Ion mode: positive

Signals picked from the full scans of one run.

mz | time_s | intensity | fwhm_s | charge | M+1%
618.244 | 379 | 5.6e3 | 3 | - | -
557.285 | 379 | 5.2e3 | 4 | - | -
297.150 | 379 | 5.1e3 | 2 | - | -
321.183 | 379 | 4.9e3 | 2 | 2 | 43
475.214 | 379 | 1.3e4 | 3 | - | -
502.288 | 379 | 1.3e4 | 2 | 1 | 31
310.631 | 379 | 4.6e3 | 4 | - | -
444.366 | 380 | 1.9e4 | 3 | - | -
528.320 | 380 | 2.3e4 | 3 | 2 | 43
576.655 | 380 | 2.0e4 | 3 | - | -
559.382 | 380 | 1.9e4 | 4 | - | -
604.432 | 380 | 9.6e3 | 4 | - | -
299.167 | 381 | 6.1e3 | 3 | - | -
321.211 | 381 | 5.8e3 | 3 | 1 | 21
629.314 | 381 | 5.6e3 | 3 | 1 | 27
485.261 | 381 | 4.5e3 | 3 | - | -
606.307 | 381 | 2.7e4 | 3 | 1 | 28
322.631 | 381 | 1.4e4 | 3 | 2 | 35
272.666 | 381 | 1.4e4 | 3 | 2 | 42
560.406 | 381 | 1.3e4 | 2 | - | -
240.099 | 381 | 9.5e3 | 3 | - | -
522.766 | 381 | 4.8e3 | 2 | - | -
541.328 | 381 | 4.8e3 | 2 | 2 | 58
561.419 | 381 | 4.3e3 | 4 | - | -
515.356 | 381 | 2.5e4 | 3 | - | -
532.618 | 381 | 1.8e4 | 3 | - | -
365.135 | 381 | 1.3e4 | 8 | - | -
553.311 | 381 | 1.0e4 | 3 | - | -
623.297 | 381 | 7.8e3 | 3 | 1 | 34
314.641 | 381 | 5.4e3 | 3 | 1 | 28
435.310 | 381 | 6.0e3 | 4 | 2 | 64
422.324 | 382 | 2.0e4 | 3 | 1 | 21
225.911 | 382 | 5.2e3 | 54 | - | -
255.144 | 382 | 4.2e3 | 3 | 2 | 36
400.705 | 382 | 2.7e4 | 2 | - | -
516.385 | 382 | 1.9e4 | 3 | 1 | 27
488.584 | 382 | 9.4e3 | 3 | - | -
509.288 | 382 | 8.5e3 | 4 | 1 | 27
400.810 | 382 | 7.9e3 | 2 | - | -
437.203 | 382 | 7.2e3 | 3 | - | -
341.268 | 382 | 5.5e3 | 3 | 1 | 19
383.278 | 383 | 3.0e4 | 4 | - | -
472.361 | 383 | 2.6e4 | 3 | 1 | 29
428.330 | 383 | 2.2e4 | 3 | 1 | 26
405.467 | 383 | 1.1e4 | 3 | - | -
255.945 | 383 | 9.6e3 | 8 | - | -
465.260 | 383 | 6.9e3 | 4 | - | -
315.178 | 383 | 5.9e3 | 3 | - | -
428.335 | 383 | 2.3e4 | 4 | 1 | 25
317.206 | 383 | 1.9e4 | 4 | - | -
408.291 | 383 | 1.2e4 | 3 | 1 | 33
271.154 | 383 | 1.1e4 | 4 | 1 | 17
384.307 | 383 | 1.0e4 | 5 | - | -
337.273 | 383 | 8.1e3 | 5 | - | -
547.235 | 383 | 5.9e3 | 5 | 1 | 27
272.933 | 383 | 5.8e3 | 7 | - | -
430.272 | 383 | 5.3e3 | 3 | 1 | 35
356.278 | 383 | 7.2e3 | 4 | 1 | 23
531.266 | 384 | 5.2e3 | 5 | 1 | 25
463.267 | 384 | 4.3e3 | 2 | 1 | 32
530.323 | 384 | 7.0e3 | 3 | - | -
303.232 | 384 | 5.2e3 | 3 | 1 | 23
327.252 | 384 | 5.0e3 | 3 | - | -
165.046 | 384 | 4.3e3 | 10 | - | -
327.246 | 384 | 5.3e3 | 4 | - | -
151.034 | 385 | 4.4e3 | 22 | - | -
627.533 | 385 | 4.5e3 | 20 | - | -
229.139 | 385 | 4.3e3 | 3 | - | -
184.002 | 385 | 9.3e3 | 4 | - | -
572.369 | 385 | 7.7e3 | 3 | 1 | 28
316.230 | 386 | 2.5e4 | 3 | - | -
284.333 | 386 | 1.3e4 | 3 | - | -
470.383 | 386 | 6.6e3 | 4 | - | -
260.133 | 386 | 2.1e4 | 3 | - | -
459.243 | 386 | 8.7e3 | 3 | - | -
536.228 | 386 | 6.3e3 | 3 | - | -
301.609 | 386 | 6.2e3 | 3 | 2 | 35
268.636 | 386 | 5.6e3 | 3 | - | -
581.250 | 386 | 4.3e3 | 3 | 1 | 23
480.705 | 387 | 1.4e4 | 2 | - | -
251.642 | 387 | 1.1e4 | 3 | - | -
498.229 | 387 | 9.9e3 | 4 | - | -
457.202 | 387 | 8.0e3 | 2 | 1 | 25
308.295 | 387 | 6.8e3 | 3 | 1 | 22
278.604 | 387 | 6.3e3 | 3 | - | -
448.339 | 387 | 1.5e4 | 4 | - | -
314.643 | 387 | 8.3e3 | 5 | 2 | 47
331.129 | 387 | 5.4e3 | 3 | - | -
389.267 | 387 | 4.8e3 | 3 | - | -
512.314 | 387 | 4.4e3 | 2 | 2 | 70
478.276 | 388 | 1.5e4 | 2 | 2 | 50
441.312 | 388 | 8.4e3 | 4 | - | -
372.346 | 388 | 7.8e3 | 3 | 1 | 25
955.548 | 388 | 5.0e3 | 2 | 1 | 57
612.322 | 388 | 4.4e3 | 4 | 1 | 38
426.731 | 388 | 2.4e4 | 2 | 1 | 15
322.630 | 388 | 2.2e4 | 4 | 2 | 34
629.315 | 388 | 2.0e4 | 4 | 1 | 27
289.658 | 388 | 1.7e4 | 4 | 2 | 36
623.298 | 388 | 1.6e4 | 4 | 1 | 27
590.331 | 388 | 8.0e3 | 3 | 1 | 38
528.363 | 388 | 6.9e3 | 3 | 1 | 25
426.837 | 388 | 6.8e3 | 2 | - | -
273.667 | 388 | 6.2e3 | 3 | - | -
497.249 | 388 | 6.1e3 | 3 | 2 | 41
282.652 | 388 | 6.0e3 | 3 | - | -
331.624 | 388 | 4.6e3 | 4 | - | -
272.666 | 388 | 2.9e4 | 3 | 2 | 41
629.310 | 388 | 2.1e4 | 4 | 1 | 26
524.007 | 388 | 1.4e4 | 2 | - | -
331.124 | 388 | 5.8e3 | 4 | - | -
644.263 | 388 | 5.7e3 | 3 | - | -
518.773 | 388 | 5.6e3 | 3 | - | -
998.584 | 388 | 5.3e3 | 3 | 1 | 40
105.109 | 388 | 5.2e3 | 7 | - | -
533.843 | 388 | 4.5e3 | 2 | - | -
290.639 | 388 | 4.3e3 | 4 | - | -
271.650 | 388 | 4.3e3 | 3 | - | -
266.284 | 389 | 2.5e4 | 3 | 1 | 17
457.271 | 389 | 1.8e4 | 2 | 2 | 52
607.310 | 389 | 1.8e4 | 4 | 1 | 19
456.217 | 389 | 1.4e4 | 4 | - | -
438.782 | 389 | 1.4e4 | 2 | - | -
521.329 | 389 | 1.3e4 | 3 | 2 | 47
417.236 | 389 | 9.6e3 | 3 | - | -
184.072 | 389 | 9.1e3 | 2 | - | -
420.287 | 389 | 8.8e3 | 3 | - | -
491.310 | 389 | 8.5e3 | 2 | 2 | 69
257.598 | 389 | 7.8e3 | 3 | - | -
510.287 | 389 | 6.2e3 | 2 | 1 | 27
247.630 | 389 | 6.0e3 | 4 | - | -
913.531 | 389 | 5.9e3 | 2 | - | -
364.260 | 389 | 5.3e3 | 4 | - | -
552.321 | 389 | 5.2e3 | 3 | 2 | 63
451.211 | 389 | 5.2e3 | 3 | - | -
482.587 | 389 | 1.9e4 | 2 | - | -
476.372 | 389 | 1.7e4 | 3 | 1 | 25
474.229 | 389 | 1.1e4 | 4 | - | -
479.300 | 389 | 1.0e4 | 2 | 2 | 43
257.601 | 389 | 7.7e3 | 4 | - | -
539.240 | 389 | 6.4e3 | 3 | - | -
439.793 | 389 | 5.5e3 | 2 | - | -
230.638 | 389 | 5.2e3 | 2 | - | -
506.281 | 389 | 1.1e4 | 5 | 1 | 45
566.313 | 389 | 9.3e3 | 4 | 1 | 22
302.634 | 389 | 4.8e3 | 4 | - | -
782.564 | 390 | 7.8e3 | 7 | - | -
480.566 | 390 | 1.0e4 | 2 | - | -
564.300 | 390 | 6.9e3 | 4 | - | -
530.324 | 390 | 1.7e4 | 3 | - | -
562.243 | 390 | 1.0e4 | 5 | - | -
284.295 | 391 | 1.9e4 | 1 | - | -
332.334 | 391 | 1.6e4 | 2 | - | -
321.213 | 391 | 1.6e4 | 2 | - | -
198.939 | 391 | 1.2e4 | 1 | - | -
188.918 | 391 | 1.1e4 | 2 | - | -
101.949 | 391 | 1.1e4 | 1 | - | -
231.908 | 391 | 8.8e3 | 5 | - | -
518.336 | 391 | 1.6e4 | 3 | 1 | 24
548.372 | 391 | 5.7e3 | 3 | - | -
594.352 | 391 | 5.6e3 | 3 | 1 | 31
572.372 | 391 | 2.8e4 | 3 | 1 | 29
305.664 | 391 | 7.6e3 | 3 | 2 | 34
300.991 | 392 | 1.0e4 | 4 | 1 | 16
363.318 | 392 | 7.7e3 | 3 | - | -
428.334 | 392 | 5.8e3 | 3 | 1 | 25
510.355 | 393 | 1.3e4 | 6 | 1 | 25
229.139 | 393 | 4.5e3 | 11 | - | -
414.357 | 393 | 1.0e4 | 4 | - | -
406.272 | 393 | 1.4e4 | 3 | - | -
399.175 | 393 | 1.1e4 | 3 | - | -
383.406 | 393 | 9.7e3 | 2 | - | -
319.138 | 393 | 4.5e3 | 8 | 2 | 33
411.094 | 393 | 2.0e4 | 3 | 1 | 34
637.264 | 393 | 6.3e3 | 7 | 1 | 26
621.298 | 393 | 5.2e3 | 7 | 1 | 34
301.140 | 394 | 6.7e3 | 5 | - | -
603.535 | 394 | 4.7e3 | 34 | - | -
255.945 | 394 | 9.0e3 | 28 | - | -
574.312 | 394 | 5.3e3 | 5 | 1 | 26
342.336 | 394 | 7.7e3 | 3 | - | -
184.002 | 395 | 9.0e3 | 32 | - | -
427.304 | 395 | 6.3e3 | 26 | - | -
351.336 | 395 | 5.0e3 | 3 | 1 | 26
326.377 | 395 | 6.0e3 | 3 | 1 | 27
428.334 | 396 | 4.3e3 | 14 | - | -
251.636 | 397 | 2.4e4 | 3 | 2 | 25
464.536 | 397 | 1.4e4 | 3 | - | -
234.040 | 397 | 4.4e3 | 34 | - | -
486.294 | 397 | 2.4e4 | 4 | 1 | 22
459.218 | 397 | 2.3e4 | 4 | 1 | 19
502.261 | 397 | 1.6e4 | 4 | 1 | 21
273.667 | 398 | 2.5e4 | 3 | 2 | 30
414.357 | 398 | 2.4e4 | 3 | 1 | 25
530.358 | 398 | 1.2e4 | 3 | 1 | 27
440.407 | 398 | 8.2e3 | 3 | 1 | 33
507.364 | 398 | 4.8e3 | 3 | - | -
570.353 | 398 | 7.6e3 | 3 | 1 | 29
780.515 | 398 | 6.9e3 | 3 | - | -
549.371 | 399 | 1.8e4 | 2 | 1 | 18
293.662 | 399 | 1.5e4 | 3 | 2 | 31
663.391 | 399 | 4.8e3 | 3 | - | -
468.309 | 399 | 1.4e4 | 3 | 1 | 22
736.482 | 400 | 9.1e3 | 4 | 1 | 38
272.936 | 400 | 5.3e3 | 7 | - | -
309.279 | 400 | 4.3e3 | 3 | - | -
274.656 | 401 | 8.8e3 | 2 | 2 | 26
766.526 | 401 | 5.8e3 | 4 | 1 | 42
692.457 | 402 | 8.2e3 | 3 | 1 | 43
115.963 | 402 | 8.8e3 | 149 | - | -
440.373 | 402 | 4.5e3 | 3 | - | -
280.157 | 402 | 4.4e3 | 3 | - | -
722.502 | 402 | 8.3e3 | 4 | 1 | 45
394.351 | 402 | 7.7e3 | 3 | - | -
330.247 | 402 | 7.3e3 | 5 | - | -
389.220 | 402 | 6.4e3 | 3 | - | -
150.100 | 402 | 4.5e3 | 5 | - | -
350.325 | 403 | 2.6e4 | 3 | 1 | 19
151.096 | 403 | 1.1e4 | 3 | - | -
343.223 | 403 | 9.9e3 | 3 | 1 | 23
251.632 | 403 | 5.8e3 | 4 | - | -
345.193 | 403 | 5.6e3 | 3 | - | -
327.578 | 403 | 5.1e3 | 2 | - | -
228.229 | 403 | 2.0e4 | 3 | - | -
705.587 | 403 | 5.7e3 | 14 | - | -
678.477 | 404 | 1.2e4 | 4 | 1 | 34
452.313 | 404 | 2.7e4 | 5 | 1 | 23
648.434 | 404 | 8.4e3 | 3 | 1 | 31
634.452 | 404 | 1.3e4 | 4 | 1 | 33
635.459 | 405 | 4.2e3 | 5 | - | -
604.406 | 406 | 6.8e3 | 4 | - | -
272.933 | 406 | 4.9e3 | 9 | - | -
590.425 | 406 | 1.5e4 | 4 | 1 | 30
564.367 | 406 | 4.6e3 | 3 | - | -
185.114 | 407 | 7.6e3 | 65 | - | -
546.401 | 407 | 1.3e4 | 4 | 1 | 28
551.353 | 407 | 4.9e3 | 5 | 1 | 31
536.371 | 408 | 8.5e3 | 3 | - | -
677.338 | 408 | 5.7e3 | 3 | 1 | 40
490.329 | 408 | 1.8e4 | 3 | 1 | 25
534.391 | 408 | 7.9e3 | 4 | 1 | 27
560.381 | 408 | 6.3e3 | 4 | 1 | 29
502.373 | 409 | 7.8e3 | 5 | 1 | 26
507.329 | 409 | 6.3e3 | 4 | - | -
463.302 | 409 | 6.5e3 | 5 | - | -
458.347 | 410 | 4.5e3 | 4 | 1 | 25
419.277 | 410 | 7.2e3 | 5 | 1 | 27
400.273 | 410 | 4.5e3 | 16 | - | -
516.355 | 410 | 4.9e3 | 4 | 1 | 29
360.361 | 411 | 1.2e4 | 3 | 1 | 28
399.256 | 411 | 5.1e3 | 7 | - | -
261.130 | 411 | 4.5e3 | 5 | - | -
450.355 | 412 | 2.5e4 | 3 | 1 | 22
428.745 | 412 | 8.7e3 | 2 | - | -
496.374 | 412 | 6.6e3 | 3 | - | -
722.517 | 412 | 4.4e3 | 3 | 1 | 49
549.247 | 412 | 5.0e3 | 8 | 1 | 25
609.372 | 413 | 2.5e4 | 3 | 1 | 31
482.324 | 413 | 2.1e4 | 3 | 1 | 22
341.304 | 413 | 1.6e4 | 3 | 1 | 21
387.204 | 413 | 1.1e4 | 3 | 1 | 22
504.304 | 413 | 4.2e3 | 3 | - | -
285.241 | 413 | 2.7e4 | 3 | 1 | 17
330.245 | 413 | 1.1e4 | 4 | - | -
375.250 | 414 | 9.8e3 | 8 | - | -
353.267 | 414 | 7.5e3 | 3 | - | -
546.354 | 414 | 9.6e3 | 3 | 1 | 28
281.662 | 414 | 9.6e3 | 3 | - | -
354.282 | 414 | 4.7e3 | 32 | - | -
476.374 | 415 | 5.4e3 | 2 | - | -
261.130 | 415 | 5.0e3 | 6 | - | -
454.606 | 415 | 4.7e3 | 2 | - | -
117.959 | 415 | 4.4e3 | 113 | - | -
810.603 | 415 | 5.3e3 | 3 | - | -
413.266 | 415 | 6.0e3 | 3 | - | -
437.193 | 415 | 4.2e3 | 3 | - | -
337.103 | 416 | 4.6e3 | 44 | - | -
312.364 | 416 | 7.3e3 | 3 | 1 | 25
225.911 | 416 | 1.1e4 | 44 | - | -
412.777 | 416 | 6.0e3 | 29 | - | -
399.769 | 417 | 1.0e4 | 65 | - | -
400.378 | 417 | 7.9e3 | 3 | 1 | 26
605.550 | 417 | 7.8e3 | 43 | - | -
450.290 | 417 | 4.8e3 | 10 | - | -
398.762 | 417 | 4.8e3 | 31 | - | -
371.765 | 417 | 6.4e3 | 49 | - | -
478.327 | 418 | 9.0e3 | 28 | 1 | 23
239.966 | 418 | 5.4e3 | 8 | - | -
309.203 | 418 | 1.2e4 | 3 | 1 | 16
229.139 | 418 | 5.2e3 | 4 | - | -
217.104 | 419 | 6.5e3 | 42 | - | -
413.271 | 419 | 6.4e3 | 21 | - | -
480.404 | 420 | 1.9e4 | 3 | 1 | 29
156.044 | 420 | 4.4e3 | 5 | - | -
171.105 | 420 | 1.7e4 | 3 | 2 | 20
286.245 | 420 | 1.5e4 | 3 | - | -
191.618 | 420 | 1.5e4 | 3 | 2 | 24
180.109 | 420 | 9.1e3 | 3 | 2 | 22
322.227 | 420 | 7.9e3 | 2 | 2 | 44
211.205 | 420 | 5.4e3 | 3 | - | -
308.191 | 420 | 4.8e3 | 3 | - | -
425.426 | 420 | 1.1e4 | 2 | - | -
441.188 | 420 | 9.4e3 | 3 | - | -
404.196 | 420 | 7.7e3 | 3 | - | -
325.236 | 420 | 6.4e3 | 2 | - | -
603.532 | 420 | 6.2e3 | 32 | - | -
471.157 | 420 | 5.1e3 | 3 | - | -
329.159 | 420 | 4.5e3 | 4 | - | -
198.939 | 421 | 1.4e4 | 1 | - | -
101.949 | 421 | 1.2e4 | 2 | - | -
319.197 | 421 | 7.3e3 | 2 | - | -
77.039 | 421 | 5.1e3 | 2 | - | -
100.111 | 421 | 4.8e3 | 1 | - | -
448.289 | 421 | 1.2e4 | 3 | - | -
550.388 | 421 | 6.2e3 | 3 | 1 | 40
403.233 | 421 | 5.2e3 | 3 | - | -
411.762 | 421 | 1.0e4 | 3 | 2 | 42
566.277 | 421 | 7.1e3 | 3 | - | -
600.466 | 421 | 4.6e3 | 3 | - | -
477.229 | 422 | 2.1e4 | 3 | - | -
269.643 | 422 | 1.0e4 | 4 | - | -
538.244 | 422 | 8.7e3 | 3 | 1 | 30
518.254 | 422 | 5.9e3 | 4 | - | -
520.271 | 422 | 3.2e4 | 3 | 1 | 20
482.721 | 422 | 1.0e4 | 2 | - | -
501.298 | 422 | 9.3e3 | 3 | 2 | 48
310.309 | 422 | 7.9e3 | 4 | - | -
461.262 | 422 | 7.7e3 | 3 | 1 | 28
237.219 | 422 | 1.1e4 | 3 | - | -
329.267 | 422 | 1.0e4 | 3 | 1 | 26
413.221 | 422 | 9.3e3 | 2 | 1 | 26
184.112 | 422 | 8.1e3 | 2 | 2 | 25
424.771 | 422 | 5.7e3 | 3 | - | -
219.210 | 422 | 4.5e3 | 3 | - | -
432.787 | 422 | 4.2e3 | 3 | 2 | 63
311.257 | 422 | 1.9e4 | 3 | 1 | 17
556.444 | 422 | 6.5e3 | 3 | 1 | 26
522.320 | 423 | 1.7e4 | 2 | 2 | 50
445.793 | 423 | 7.3e3 | 3 | 2 | 41
562.324 | 423 | 2.5e4 | 3 | 1 | 31
546.593 | 423 | 2.4e4 | 2 | - | -
487.278 | 423 | 2.3e4 | 3 | - | -
506.360 | 423 | 1.7e4 | 3 | 1 | 28
631.329 | 423 | 1.1e4 | 3 | 1 | 27
323.638 | 423 | 1.0e4 | 4 | 2 | 35
282.669 | 423 | 9.3e3 | 3 | 2 | 37
294.189 | 423 | 4.9e3 | 2 | - | -
543.344 | 423 | 1.6e4 | 3 | 2 | 61
524.907 | 423 | 1.4e4 | 2 | 1 | 43
625.312 | 423 | 1.0e4 | 3 | - | -
184.073 | 423 | 7.8e3 | 3 | - | -
592.345 | 423 | 6.4e3 | 3 | 1 | 38
646.279 | 423 | 6.0e3 | 3 | 1 | 59
626.305 | 423 | 5.8e3 | 3 | 1 | 24
614.337 | 423 | 5.0e3 | 3 | - | -
315.650 | 423 | 4.9e3 | 3 | 2 | 36
294.184 | 423 | 4.3e3 | 3 | 2 | 58
332.629 | 423 | 4.2e3 | 3 | 2 | 46
290.669 | 424 | 2.0e4 | 4 | 2 | 31
735.418 | 424 | 1.6e4 | 3 | 1 | 43
512.415 | 424 | 7.7e3 | 3 | 1 | 28
468.441 | 424 | 7.3e3 | 2 | - | -
467.301 | 424 | 5.6e3 | 4 | - | -
442.386 | 424 | 4.5e3 | 3 | - | -
736.417 | 424 | 6.2e3 | 3 | 1 | 27
467.294 | 424 | 5.0e3 | 4 | - | -
355.281 | 425 | 2.6e4 | 3 | 1 | 22
450.289 | 425 | 4.4e3 | 4 | - | -
468.391 | 426 | 6.9e3 | 2 | - | -
533.283 | 426 | 1.2e4 | 6 | 1 | 27
549.248 | 426 | 7.3e3 | 7 | 1 | 25
429.320 | 426 | 6.6e3 | 4 | 1 | 25
261.130 | 427 | 5.0e3 | 3 | - | -
398.760 | 427 | 4.5e3 | 11 | - | -
475.281 | 427 | 1.8e4 | 8 | 1 | 23
229.139 | 427 | 5.2e3 | 11 | - | -
339.289 | 427 | 1.7e4 | 12 | - | -
341.266 | 427 | 8.1e3 | 3 | 1 | 17
297.240 | 427 | 6.4e3 | 4 | 1 | 23
603.531 | 428 | 6.4e3 | 3 | - | -
530.320 | 428 | 5.6e3 | 3 | 1 | 29
471.257 | 428 | 4.6e3 | 2 | - | -
487.236 | 428 | 2.8e4 | 3 | 1 | 28
197.172 | 428 | 1.8e4 | 275 | - | -
367.196 | 428 | 1.6e4 | 3 | 1 | 25
441.238 | 428 | 1.5e4 | 3 | 1 | 26
425.477 | 428 | 1.4e4 | 2 | - | -
193.116 | 428 | 7.6e3 | 4 | 2 | 20
504.226 | 428 | 6.1e3 | 3 | 1 | 38
422.256 | 428 | 5.0e3 | 2 | 2 | 54
403.487 | 428 | 5.0e3 | 2 | - | -
344.261 | 429 | 2.5e4 | 4 | 1 | 18
219.210 | 429 | 2.0e4 | 3 | 1 | 16
385.256 | 429 | 1.9e4 | 2 | - | -
351.250 | 429 | 1.8e4 | 3 | 1 | 17
348.242 | 429 | 1.7e4 | 2 | 2 | 44
397.242 | 429 | 1.0e4 | 3 | 1 | 29
385.752 | 429 | 9.2e3 | 2 | - | -
294.671 | 429 | 8.4e3 | 4 | 2 | 45
255.232 | 429 | 8.0e3 | 3 | - | -
